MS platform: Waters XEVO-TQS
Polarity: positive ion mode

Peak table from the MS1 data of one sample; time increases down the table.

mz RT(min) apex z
542.670 0.11 1.3e7 -
488.197 0.16 1.3e7 -
833.266 0.20 1.5e7 -
536.397 0.22 1.3e7 -
488.325 0.22 1.2e7 -
570.771 0.25 1.3e7 -
415.222 0.27 1.3e7 -
460.672 0.29 1.3e7 -
488.453 0.33 1.5e7 -
488.261 0.33 1.4e7 -
833.842 0.36 1.3e7 -
240.586 0.36 1.3e7 -
833.970 0.38 1.2e7 -
370.924 0.38 1.2e7 -
488.133 0.40 1.3e7 -
371.116 0.40 1.3e7 -
536.333 0.42 1.5e7 -
570.771 0.44 1.2e7 -
833.522 0.45 1.3e7 -
488.069 0.47 1.4e7 -
388.720 0.47 1.3e7 -
488.197 0.47 1.2e7 -
571.475 0.49 1.3e7 -
833.586 0.51 1.2e7 -
833.394 0.53 1.3e7 -
401.907 0.54 1.4e7 -
833.970 0.54 1.4e7 -
393.009 0.54 1.3e7 -
570.835 0.54 1.3e7 -
833.906 0.54 1.2e7 -
145.003 0.54 1.1e7 -
488.389 0.56 1.3e7 -
326.626 0.60 1.6e7 -
457.663 0.60 1.5e7 -
362.794 0.62 1.4e7 -
401.971 0.65 1.4e7 -
687.203 0.65 1.3e7 -
832.626 0.69 1.7e7 -
833.394 0.69 1.5e7 -
832.242 0.71 2.0e7 -
831.666 0.71 1.8e7 -
832.690 0.71 1.8e7 -
535.501 0.71 1.7e7 -
833.010 0.71 1.7e7 -
832.946 0.71 1.7e7 -
832.818 0.71 1.6e7 -
833.330 0.71 1.4e7 -
832.306 0.73 1.8e7 -
760.939 0.73 1.6e7 -
831.538 0.73 1.5e7 -
833.074 0.73 1.5e7 -
371.372 0.75 1.9e7 -
415.286 0.75 1.8e7 -
370.796 0.75 1.7e7 -
415.350 0.75 1.6e7 -
370.732 0.75 1.5e7 -
371.116 0.76 2.3e7 -
371.052 0.76 2.1e7 -
370.860 0.76 1.8e7 -
612.825 0.76 1.7e7 -
687.139 0.76 1.7e7 -
760.811 0.76 1.6e7 -
180.535 0.80 2.0e7 -
262.928 0.80 1.3e7 -
180.599 0.82 2.4e7 -
181.367 0.82 1.6e7 -
253.261 0.82 1.1e7 -
263.056 0.82 1.0e7 -
181.303 0.84 2.7e7 -
180.663 0.84 2.6e7 -
253.069 0.84 2.2e7 -
250.829 0.84 2.1e7 -
250.765 0.84 2.1e7 -
179.382 0.84 2.0e7 -
271.955 0.84 2.0e7 -
162.033 0.84 1.9e7 -
250.573 0.84 1.8e7 -
269.074 0.84 1.8e7 -
268.946 0.84 1.8e7 -
268.882 0.84 1.8e7 -
268.754 0.84 1.8e7 -
268.690 0.84 1.7e7 -
161.969 0.84 1.7e7 -
252.493 0.84 1.7e7 -
162.161 0.84 1.7e7 -
272.019 0.84 1.7e7 -
269.138 0.84 1.6e7 -
161.777 0.84 1.6e7 -
161.905 0.84 1.6e7 -
251.213 0.84 1.6e7 -
270.354 0.84 1.6e7 -
161.841 0.84 1.5e7 -
268.562 0.84 1.5e7 -
162.225 0.84 1.4e7 -
161.713 0.84 1.4e7 -
161.584 0.84 1.4e7 -
161.649 0.84 1.4e7 -
271.507 0.84 1.3e7 -
272.211 0.84 1.3e7 -
162.289 0.84 1.3e7 -
271.443 0.84 1.2e7 -
178.486 0.84 1.2e7 -
144.491 0.84 9.3e6 -
252.813 0.85 2.4e7 -
251.021 0.85 2.2e7 -
250.701 0.85 2.1e7 -
799.215 0.85 2.1e7 -
253.005 0.85 2.0e7 -
252.685 0.85 2.0e7 -
358.249 0.85 1.9e7 -
272.083 0.85 1.8e7 -
268.818 0.85 1.8e7 -
271.763 0.85 1.8e7 -
162.097 0.85 1.8e7 -
269.010 0.85 1.8e7 -
253.133 0.85 1.8e7 -
251.149 0.85 1.8e7 -
271.891 0.85 1.7e7 -
252.621 0.85 1.7e7 -
268.370 0.85 1.7e7 -
271.635 0.85 1.7e7 -
269.330 0.85 1.6e7 -
269.202 0.85 1.6e7 -
272.147 0.85 1.5e7 -
359.274 0.85 1.4e7 -
268.434 0.85 1.4e7 -
447.165 0.85 1.4e7 -
252.429 0.85 1.3e7 -
270.418 0.85 1.2e7 -
341.477 0.85 9.4e6 -
356.393 0.87 2.7e7 -
447.805 0.87 2.6e7 -
356.329 0.87 2.6e7 -
447.677 0.87 2.5e7 -
798.831 0.87 2.4e7 -
250.893 0.87 2.3e7 -
250.957 0.87 2.2e7 -
252.749 0.87 2.2e7 -
250.637 0.87 2.2e7 -
251.085 0.87 2.1e7 -
252.877 0.87 2.1e7 -
252.941 0.87 2.0e7 -
250.509 0.87 1.9e7 -
252.557 0.87 1.9e7 -
449.597 0.87 1.8e7 -
800.047 0.87 1.8e7 -
357.225 0.87 1.8e7 -
271.699 0.87 1.7e7 -
800.239 0.87 1.6e7 -
253.197 0.87 1.6e7 -
271.571 0.87 1.6e7 -
449.533 0.87 1.6e7 -
449.789 0.87 1.6e7 -
356.265 0.87 1.6e7 -
449.917 0.87 1.5e7 -
800.303 0.87 1.5e7 -
250.445 0.87 1.5e7 -
445.757 0.87 1.5e7 -
445.372 0.87 1.4e7 -
269.266 0.87 1.3e7 -
445.308 0.87 1.3e7 -
450.045 0.87 1.1e7 -
341.989 0.87 1.1e7 -
341.861 0.87 1.1e7 -
357.161 0.89 2.6e7 -
447.741 0.89 2.5e7 -
447.485 0.89 2.2e7 -
799.919 0.89 1.9e7 -
271.827 0.89 1.7e7 -
801.007 0.89 1.6e7 -
268.626 0.89 1.5e7 -
538.766 0.89 1.2e7 -
341.669 0.89 1.0e7 -
447.549 0.91 2.6e7 -
359.210 0.91 2.5e7 -
447.421 0.91 2.3e7 -
447.293 0.91 2.1e7 -
447.869 0.91 2.1e7 -
799.535 0.91 2.0e7 -
447.357 0.91 2.0e7 -
447.933 0.91 2.0e7 -
447.997 0.91 1.9e7 -
449.725 0.91 1.9e7 -
799.983 0.91 1.8e7 -
445.693 0.91 1.7e7 -
800.367 0.91 1.7e7 -
800.815 0.91 1.7e7 -
449.661 0.91 1.6e7 -
449.853 0.91 1.6e7 -
448.061 0.91 1.6e7 -
800.751 0.91 1.6e7 -
800.943 0.91 1.6e7 -
449.277 0.91 1.6e7 -
798.447 0.91 1.6e7 -
445.885 0.91 1.5e7 -
536.461 0.91 1.5e7 -
445.437 0.91 1.4e7 -
449.341 0.91 1.4e7 -
538.702 0.91 1.3e7 -
798.383 0.91 1.3e7 -
